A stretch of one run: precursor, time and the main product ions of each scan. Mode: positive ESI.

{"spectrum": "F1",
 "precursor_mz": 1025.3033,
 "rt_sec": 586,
 "Mz": [59.0639, 60.0646, 291.2494, 369.3641, 532.5070, 560.0114, 797.7591, 840.8281, 1025.2974],
 "abundance": [51, 15, 6, 13, 16, 8, 10, 15, 999]}

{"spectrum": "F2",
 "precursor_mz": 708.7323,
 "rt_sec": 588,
 "Mz": [312.3225, 340.3582, 514.4085, 655.6631, 672.7012, 690.7115, 691.6573, 691.7026, 708.7227],
 "abundance": [55, 26, 26, 35, 65, 652, 66, 31, 999]}

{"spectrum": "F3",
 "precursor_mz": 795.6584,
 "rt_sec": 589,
 "Mz": [59.0630, 541.4160, 569.4584, 601.5761, 705.5520, 722.6697, 778.6197, 778.7280, 795.6492],
 "abundance": [50, 16, 8, 16, 10, 13, 6, 8, 999]}

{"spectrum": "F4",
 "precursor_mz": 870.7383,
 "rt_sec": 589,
 "Mz": [437.3625, 439.3411, 439.3762, 465.3555, 467.3725, 483.3667, 523.4695, 551.5030, 711.6346, 870.7346],
 "abundance": [16, 31, 20, 18, 96, 40, 100, 134, 19, 999]}

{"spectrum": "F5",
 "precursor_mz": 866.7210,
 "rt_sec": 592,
 "Mz": [311.2441, 521.4558, 551.5021, 575.5097, 593.5092, 621.5135, 806.5914, 808.6840, 849.7430, 866.7150],
 "abundance": [73, 375, 132, 136, 251, 70, 284, 75, 132, 999]}

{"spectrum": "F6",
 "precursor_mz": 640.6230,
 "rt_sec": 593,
 "Mz": [97.1010, 353.3412, 367.3575, 381.3733, 395.3821, 395.3996, 521.5271, 535.5392, 640.6246],
 "abundance": [45, 313, 999, 392, 101, 54, 801, 56, 992]}

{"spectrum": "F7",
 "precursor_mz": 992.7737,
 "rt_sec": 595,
 "Mz": [217.0157, 647.4962, 671.5108, 797.6591, 798.6638, 798.7762, 798.8027, 828.5496, 975.7340, 992.7643],
 "abundance": [62, 158, 56, 115, 943, 120, 64, 67, 41, 999]}

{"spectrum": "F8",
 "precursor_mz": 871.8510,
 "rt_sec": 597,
 "Mz": [59.0631, 395.3124, 442.3270, 551.4984, 551.5337, 552.5131, 669.6395, 681.5817, 794.3964, 871.8516],
 "abundance": [23, 11, 27, 56, 20, 104, 15, 11, 16, 999]}

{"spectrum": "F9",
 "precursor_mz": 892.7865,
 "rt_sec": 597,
 "Mz": [577.5192, 593.5256, 601.5145, 619.5298, 827.6478, 834.5958, 845.6614, 857.6996, 875.7509, 892.7811],
 "abundance": [285, 119, 124, 199, 117, 134, 152, 198, 167, 999]}

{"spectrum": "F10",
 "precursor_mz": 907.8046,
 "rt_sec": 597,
 "Mz": [59.0647, 633.5451, 634.5514, 634.5881, 662.5985, 713.7135, 763.7291, 825.6767, 825.7040, 890.7238],
 "abundance": [110, 301, 999, 181, 246, 123, 198, 206, 654, 71]}

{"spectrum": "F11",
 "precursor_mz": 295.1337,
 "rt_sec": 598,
 "Mz": [116.9684, 134.9796, 195.0361, 237.0836],
 "abundance": [531, 66, 886, 999]}

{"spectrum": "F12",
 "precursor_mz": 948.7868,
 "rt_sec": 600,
 "Mz": [465.3901, 493.3875, 503.4057, 601.5126, 603.5356, 763.6517, 785.6761, 792.6794, 803.6989, 948.7859],
 "abundance": [30, 144, 52, 41, 150, 36, 33, 55, 67, 999]}

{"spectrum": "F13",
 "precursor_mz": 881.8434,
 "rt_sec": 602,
 "Mz": [149.1323, 163.1473, 197.0809, 198.0845, 237.1124, 668.6210, 782.6142, 846.6828, 864.6945, 881.8340],
 "abundance": [66, 47, 967, 184, 90, 53, 51, 109, 999, 419]}

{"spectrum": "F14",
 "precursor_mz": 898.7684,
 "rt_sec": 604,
 "Mz": [439.3758, 465.3629, 467.3738, 483.3659, 495.4002, 551.4989, 627.5462, 722.6127, 881.7448, 898.7668],
 "abundance": [24, 38, 129, 49, 29, 241, 21, 21, 21, 999]}

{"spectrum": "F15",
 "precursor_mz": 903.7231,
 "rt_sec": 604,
 "Mz": [461.3557, 632.4996, 701.5696, 715.5873, 716.5909, 744.6161, 745.5915, 761.5806, 857.7158, 903.7208],
 "abundance": [64, 53, 52, 43, 91, 47, 215, 102, 118, 999]}

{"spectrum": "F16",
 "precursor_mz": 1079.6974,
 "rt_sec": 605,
 "Mz": [843.8038, 885.6724, 885.8459, 1079.6938],
 "abundance": [55, 999, 51, 231]}

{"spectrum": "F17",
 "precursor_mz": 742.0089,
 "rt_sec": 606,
 "Mz": [468.3756, 468.4454, 576.8577, 577.8477, 659.9164, 659.9413, 668.6122, 668.6366, 706.6746, 742.0086],
 "abundance": [22, 25, 24, 303, 47, 79, 34, 30, 131, 999]}

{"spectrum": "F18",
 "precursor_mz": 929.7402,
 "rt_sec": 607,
 "Mz": [461.3571, 658.5133, 727.5911, 741.6025, 742.6077, 743.6163, 771.6104, 787.6078, 883.7311, 929.7383],
 "abundance": [53, 122, 51, 75, 140, 84, 283, 130, 170, 999]}

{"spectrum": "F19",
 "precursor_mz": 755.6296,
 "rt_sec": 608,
 "Mz": [59.0641, 195.0413, 369.3021, 673.6155, 682.6595, 696.4588, 720.7177, 755.6306],
 "abundance": [104, 20, 13, 118, 46, 9, 47, 999]}

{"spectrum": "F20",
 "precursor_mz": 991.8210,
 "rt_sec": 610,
 "Mz": [797.7800, 991.8215],
 "abundance": [999, 579]}

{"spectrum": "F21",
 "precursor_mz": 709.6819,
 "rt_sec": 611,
 "Mz": [59.0632, 149.0846, 217.0171, 674.5620, 674.6738, 700.9418, 709.6811],
 "abundance": [252, 46, 55, 24, 49, 74, 999]}

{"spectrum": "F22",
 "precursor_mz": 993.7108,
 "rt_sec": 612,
 "Mz": [217.0180, 798.7835, 798.8043, 799.6810, 799.7926, 993.7147],
 "abundance": [49, 156, 41, 593, 999, 566]}

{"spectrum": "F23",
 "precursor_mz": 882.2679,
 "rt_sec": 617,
 "Mz": [577.8042, 578.8167, 579.8289, 580.8282, 609.8676, 610.8707, 611.8832, 612.8757, 851.7324, 882.2710],
 "abundance": [187, 161, 148, 89, 84, 82, 79, 48, 46, 999]}

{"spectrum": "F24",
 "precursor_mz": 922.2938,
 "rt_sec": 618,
 "Mz": [59.0619, 227.1764, 577.5101, 577.5283, 603.5266, 839.7060, 839.7326, 840.7144, 904.8420, 922.2813],
 "abundance": [96, 52, 114, 146, 56, 898, 66, 66, 69, 999]}

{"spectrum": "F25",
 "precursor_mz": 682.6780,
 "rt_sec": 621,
 "Mz": [381.3771, 395.3893, 409.4015, 423.4182, 441.2022, 553.3495, 563.5799, 665.4677, 682.6710],
 "abundance": [51, 167, 916, 253, 44, 99, 742, 615, 999]}

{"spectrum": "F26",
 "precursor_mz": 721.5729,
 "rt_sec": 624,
 "Mz": [59.0624, 195.0990, 195.1316, 563.4439, 579.4284, 579.4407, 591.4689, 675.5428, 675.5651, 721.5688],
 "abundance": [118, 65, 85, 357, 67, 80, 108, 72, 237, 999]}

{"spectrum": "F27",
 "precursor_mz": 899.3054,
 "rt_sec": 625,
 "Mz": [287.2388, 313.2733, 551.5035, 577.5170, 594.8439, 595.8436, 599.5024, 625.5196, 881.7606, 899.3013],
 "abundance": [81, 93, 350, 999, 89, 118, 263, 556, 353, 380]}

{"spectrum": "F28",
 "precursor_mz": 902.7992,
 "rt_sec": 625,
 "Mz": [59.0631, 596.8752, 597.8599, 598.8592, 603.5417, 613.8908, 626.5217, 885.3780, 885.7679, 902.7968],
 "abundance": [59, 25, 302, 90, 38, 158, 22, 26, 26, 999]}

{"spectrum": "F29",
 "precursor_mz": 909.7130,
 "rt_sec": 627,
 "Mz": [604.8228, 605.8378, 606.8474, 607.8495, 608.8563, 609.8751, 610.8817, 611.8788, 827.6959, 909.7012],
 "abundance": [376, 572, 832, 551, 336, 431, 206, 219, 999, 158]}

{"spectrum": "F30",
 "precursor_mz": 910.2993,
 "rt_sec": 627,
 "Mz": [604.8314, 605.8429, 606.8483, 607.8535, 608.8584, 609.8677, 610.8705, 611.8766, 612.8808, 910.2992],
 "abundance": [30, 167, 209, 192, 180, 145, 98, 71, 38, 999]}

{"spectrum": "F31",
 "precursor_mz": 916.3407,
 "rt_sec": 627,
 "Mz": [610.8729, 611.8772, 612.8842, 613.8906, 614.8942, 916.3345],
 "abundance": [125, 835, 780, 416, 52, 999]}

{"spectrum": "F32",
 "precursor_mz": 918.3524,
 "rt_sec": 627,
 "Mz": [611.9062, 612.8849, 613.8900, 614.8985, 615.5153, 615.8948, 915.4020, 918.3484],
 "abundance": [63, 352, 999, 331, 72, 63, 49, 791]}

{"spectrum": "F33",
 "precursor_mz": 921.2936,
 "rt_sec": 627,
 "Mz": [612.8873, 613.8898, 614.8939, 615.8986, 616.9016, 632.8549, 633.8600, 918.3473, 921.2986],
 "abundance": [9, 33, 85, 134, 118, 7, 6, 10, 999]}

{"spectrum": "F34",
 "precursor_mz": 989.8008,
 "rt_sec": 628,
 "Mz": [88.0767, 195.0362, 613.8901, 795.7681, 907.7540, 907.7814, 923.3084, 929.7085, 945.7380, 989.8128],
 "abundance": [113, 151, 114, 669, 404, 99, 245, 157, 148, 999]}

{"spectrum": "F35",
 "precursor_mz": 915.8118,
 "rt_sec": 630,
 "Mz": [609.8648, 610.8725, 611.8792, 612.8850, 613.8901, 915.8090],
 "abundance": [83, 889, 999, 636, 239, 127]}

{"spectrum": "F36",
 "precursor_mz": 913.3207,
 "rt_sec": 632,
 "Mz": [607.8539, 608.8605, 609.8666, 610.8732, 611.8779, 612.8846, 613.8911, 913.3195],
 "abundance": [30, 273, 318, 272, 185, 110, 49, 999]}

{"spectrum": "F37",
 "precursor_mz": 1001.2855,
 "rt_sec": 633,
 "Mz": [651.5333, 655.5662, 699.5368, 701.6030, 919.2833, 982.9449, 1001.2849],
 "abundance": [65, 170, 69, 50, 999, 81, 642]}

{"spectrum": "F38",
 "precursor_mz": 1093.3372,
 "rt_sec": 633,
 "Mz": [195.0358, 196.0414, 811.8118, 898.9342, 923.3094, 997.7791, 997.8031, 1027.8351, 1057.8877, 1093.3368],
 "abundance": [746, 49, 43, 35, 49, 62, 49, 67, 57, 999]}

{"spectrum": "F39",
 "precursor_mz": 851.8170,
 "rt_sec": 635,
 "Mz": [551.5009, 552.5059, 564.5060, 577.5175, 578.5216, 580.5369, 592.5375],
 "abundance": [299, 478, 68, 484, 999, 48, 47]}

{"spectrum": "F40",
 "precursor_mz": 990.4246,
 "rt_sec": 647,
 "Mz": [59.0639, 795.7717, 795.7971, 796.8061, 827.8149, 827.8522, 828.8257, 907.7779, 908.7708, 990.4302],
 "abundance": [66, 74, 29, 32, 204, 92, 33, 103, 33, 999]}

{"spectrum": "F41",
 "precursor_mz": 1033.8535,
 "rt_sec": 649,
 "Mz": [237.0825, 797.7836, 839.8304, 1033.8601],
 "abundance": [67, 999, 219, 310]}

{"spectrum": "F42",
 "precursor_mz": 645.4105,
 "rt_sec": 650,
 "Mz": [59.0622, 59.0891, 366.9829, 450.9822, 559.2480, 645.4086],
 "abundance": [204, 28, 23, 130, 115, 999]}

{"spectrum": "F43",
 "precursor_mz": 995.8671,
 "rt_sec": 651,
 "Mz": [59.0633, 706.6810, 797.7870, 799.7674, 800.7860, 801.7985, 884.7819, 910.7934, 910.8287, 995.8635],
 "abundance": [43, 38, 87, 40, 84, 230, 34, 263, 52, 999]}

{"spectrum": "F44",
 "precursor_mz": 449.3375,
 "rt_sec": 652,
 "Mz": [59.0622, 173.0795, 195.0348, 196.0328, 238.9924, 255.1827, 284.9574, 336.0030, 344.9022, 449.3344],
 "abundance": [999, 121, 385, 515, 142, 734, 388, 253, 171, 536]}

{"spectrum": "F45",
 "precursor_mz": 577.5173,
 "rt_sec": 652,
 "Mz": [195.0315, 238.9967, 239.0197, 515.1793, 517.1882, 517.2155, 577.5136],
 "abundance": [258, 127, 32, 140, 186, 47, 999]}

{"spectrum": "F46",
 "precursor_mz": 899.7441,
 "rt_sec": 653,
 "Mz": [195.0273, 601.5175, 602.5250, 883.7475, 883.7689, 883.8028, 899.7374],
 "abundance": [12, 5, 16, 20, 55, 39, 999]}

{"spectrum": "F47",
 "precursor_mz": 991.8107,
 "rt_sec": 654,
 "Mz": [797.7821, 909.7924, 991.8042],
 "abundance": [999, 146, 250]}

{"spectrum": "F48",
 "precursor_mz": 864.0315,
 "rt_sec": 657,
 "Mz": [564.5404, 578.5187, 590.5485, 592.5706, 603.5439, 604.5431, 752.7144, 825.8160],
 "abundance": [133, 134, 228, 49, 59, 59, 733, 999]}

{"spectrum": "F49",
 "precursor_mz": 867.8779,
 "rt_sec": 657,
 "Mz": [253.2529, 579.5312, 580.5351, 582.1134],
 "abundance": [41, 802, 999, 69]}

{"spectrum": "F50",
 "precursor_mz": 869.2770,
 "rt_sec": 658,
 "Mz": [579.5332, 580.5359, 581.5394],
 "abundance": [286, 911, 999]}

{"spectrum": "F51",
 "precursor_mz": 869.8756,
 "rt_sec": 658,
 "Mz": [579.5333, 580.5365, 581.5397, 582.5424],
 "abundance": [128, 567, 999, 775]}

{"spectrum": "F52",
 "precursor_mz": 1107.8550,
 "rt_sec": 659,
 "Mz": [259.0643, 825.8149, 826.8027, 826.8270, 871.7688, 1087.7655],
 "abundance": [275, 121, 81, 56, 999, 57]}

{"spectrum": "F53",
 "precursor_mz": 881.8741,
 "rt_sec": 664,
 "Mz": [579.5340, 580.5374, 593.5483, 594.5520, 607.5658, 608.5678, 808.7905, 881.8614],
 "abundance": [139, 259, 17, 36, 52, 112, 16, 999]}

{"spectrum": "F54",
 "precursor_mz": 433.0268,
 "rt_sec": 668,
 "Mz": [104.9930, 186.9959, 217.0175, 221.0060, 239.0007, 269.0010, 314.9865, 433.0231],
 "abundance": [97, 220, 91, 40, 999, 399, 56, 490]}

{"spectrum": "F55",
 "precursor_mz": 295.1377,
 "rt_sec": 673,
 "Mz": [116.9682, 134.9786, 195.0355, 237.0827],
 "abundance": [626, 75, 979, 999]}

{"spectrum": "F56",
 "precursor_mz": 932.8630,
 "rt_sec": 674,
 "Mz": [425.4023, 519.4389, 547.4682, 633.5779, 635.5991, 661.6085, 675.6242, 689.6339, 915.9005, 932.8566],
 "abundance": [39, 28, 87, 24, 104, 390, 45, 66, 23, 999]}

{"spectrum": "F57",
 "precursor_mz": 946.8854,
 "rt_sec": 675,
 "Mz": [547.4761, 603.5279, 647.5912, 649.6205, 659.5898, 661.6016, 673.6175, 675.6265, 689.6501, 946.8768],
 "abundance": [35, 41, 127, 42, 42, 75, 62, 273, 65, 999]}

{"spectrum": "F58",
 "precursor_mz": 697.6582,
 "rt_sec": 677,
 "Mz": [59.0631, 505.1986, 559.4149, 580.5324, 599.5104, 600.4329, 695.4041, 697.6546],
 "abundance": [834, 35, 111, 63, 67, 51, 41, 999]}

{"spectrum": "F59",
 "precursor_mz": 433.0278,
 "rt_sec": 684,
 "Mz": [104.9938, 186.9937, 217.0151, 238.0836, 238.9986, 268.9958, 314.9815, 345.0526, 433.0273],
 "abundance": [121, 210, 110, 54, 999, 346, 42, 77, 542]}

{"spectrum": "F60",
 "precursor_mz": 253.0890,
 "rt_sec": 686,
 "Mz": [59.0633, 116.9685, 134.9786, 195.0359, 253.0885],
 "abundance": [403, 746, 60, 999, 125]}

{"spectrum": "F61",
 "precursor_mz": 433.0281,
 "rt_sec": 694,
 "Mz": [104.9931, 186.9939, 195.0349, 217.0177, 238.9999, 239.0865, 268.9988, 312.9525, 314.9857, 345.0537],
 "abundance": [66, 183, 47, 110, 999, 50, 324, 53, 58, 64]}

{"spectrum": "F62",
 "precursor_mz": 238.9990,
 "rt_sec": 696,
 "Mz": [105.0363, 116.9679, 117.9753, 152.8945, 163.0748, 180.9784, 196.0385, 196.9591, 197.0428, 239.0005],
 "abundance": [57, 76, 38, 41, 67, 64, 38, 41, 113, 999]}

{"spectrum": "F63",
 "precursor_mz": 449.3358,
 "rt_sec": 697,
 "Mz": [59.0632, 195.0383, 196.0418, 238.9973, 284.9721, 318.9799, 321.0023, 388.9875, 389.2080, 449.3357],
 "abundance": [678, 211, 144, 273, 146, 178, 158, 243, 178, 999]}

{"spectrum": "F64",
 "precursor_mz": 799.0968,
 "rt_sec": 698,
 "Mz": [217.0182, 411.0459, 605.0756, 799.1022],
 "abundance": [477, 999, 302, 162]}

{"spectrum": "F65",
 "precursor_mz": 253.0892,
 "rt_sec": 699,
 "Mz": [59.0634, 116.9685, 134.9791, 195.0364, 253.0895],
 "abundance": [419, 758, 67, 999, 123]}

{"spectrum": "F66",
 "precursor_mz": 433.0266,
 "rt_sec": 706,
 "Mz": [104.9931, 186.9945, 195.0349, 217.0180, 221.0059, 238.9991, 239.0901, 268.9972, 433.0271],
 "abundance": [75, 173, 40, 91, 40, 999, 48, 314, 449]}

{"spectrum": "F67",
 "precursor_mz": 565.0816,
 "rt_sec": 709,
 "Mz": [195.0355, 310.9974, 329.0077, 371.0544, 565.0826],
 "abundance": [232, 60, 150, 999, 105]}

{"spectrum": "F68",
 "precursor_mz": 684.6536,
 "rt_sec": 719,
 "Mz": [123.1172, 281.0501, 341.0170, 355.0704, 359.0276, 429.0856, 490.3106, 490.3506, 648.0996, 684.6515],
 "abundance": [12, 17, 74, 54, 24, 123, 10, 10, 51, 999]}

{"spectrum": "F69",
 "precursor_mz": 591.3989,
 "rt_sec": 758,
 "Mz": [344.9859, 427.0044, 448.9923, 470.9889, 472.9576, 508.9949, 530.9952, 531.2050, 533.3502, 591.3987],
 "abundance": [168, 99, 679, 78, 171, 93, 999, 77, 593, 359]}

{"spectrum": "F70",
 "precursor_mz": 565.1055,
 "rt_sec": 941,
 "Mz": [195.0361, 310.9965, 329.0073, 371.0544],
 "abundance": [268, 62, 168, 999]}

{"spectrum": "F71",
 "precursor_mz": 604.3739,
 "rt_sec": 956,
 "Mz": [177.1277, 207.1017, 263.1630, 410.0215, 457.9710, 475.2309, 519.2519, 531.2906, 587.3730, 604.3816],
 "abundance": [184, 206, 286, 60, 55, 140, 56, 74, 60, 999]}

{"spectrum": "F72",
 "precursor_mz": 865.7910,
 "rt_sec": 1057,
 "Mz": [59.0625, 411.0761, 744.4379, 787.5905, 805.4354, 805.5877, 805.6365, 807.5635, 865.7930],
 "abundance": [89, 36, 48, 240, 50, 777, 56, 75, 999]}

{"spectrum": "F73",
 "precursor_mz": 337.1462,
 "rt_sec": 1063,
 "Mz": [59.0635, 104.9923, 128.9532, 143.1176, 186.9954, 201.0465, 216.9486, 254.9783, 279.0935, 337.1466],
 "abundance": [274, 84, 214, 149, 101, 205, 169, 231, 999, 348]}

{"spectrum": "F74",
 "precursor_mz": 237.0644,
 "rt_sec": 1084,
 "Mz": [88.9375, 98.9763, 114.9532, 116.9683, 134.9783, 158.9963, 159.0324, 195.0359],
 "abundance": [56, 179, 44, 999, 99, 90, 42, 816]}

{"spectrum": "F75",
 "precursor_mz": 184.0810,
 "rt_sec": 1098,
 "Mz": [82.9983, 101.0088, 111.0054, 119.0203, 124.0250, 142.0342, 143.0161, 143.0547, 161.0660, 184.0801],
 "abundance": [887, 999, 85, 199, 407, 181, 103, 334, 155, 138]}

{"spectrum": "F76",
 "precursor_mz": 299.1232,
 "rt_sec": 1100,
 "Mz": [96.9514, 98.9762, 130.9383, 136.9310, 158.9971, 187.0005, 217.0170, 239.0003, 243.0629, 299.1240],
 "abundance": [151, 219, 907, 274, 240, 999, 299, 588, 427, 682]}

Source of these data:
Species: Mus musculus
Sample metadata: method: positive ion mode; material: Retina; genotype: db/m control; health: control
Study: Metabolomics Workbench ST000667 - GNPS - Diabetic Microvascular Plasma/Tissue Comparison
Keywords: Metabolomics Workbench, ST000667, MS analysis
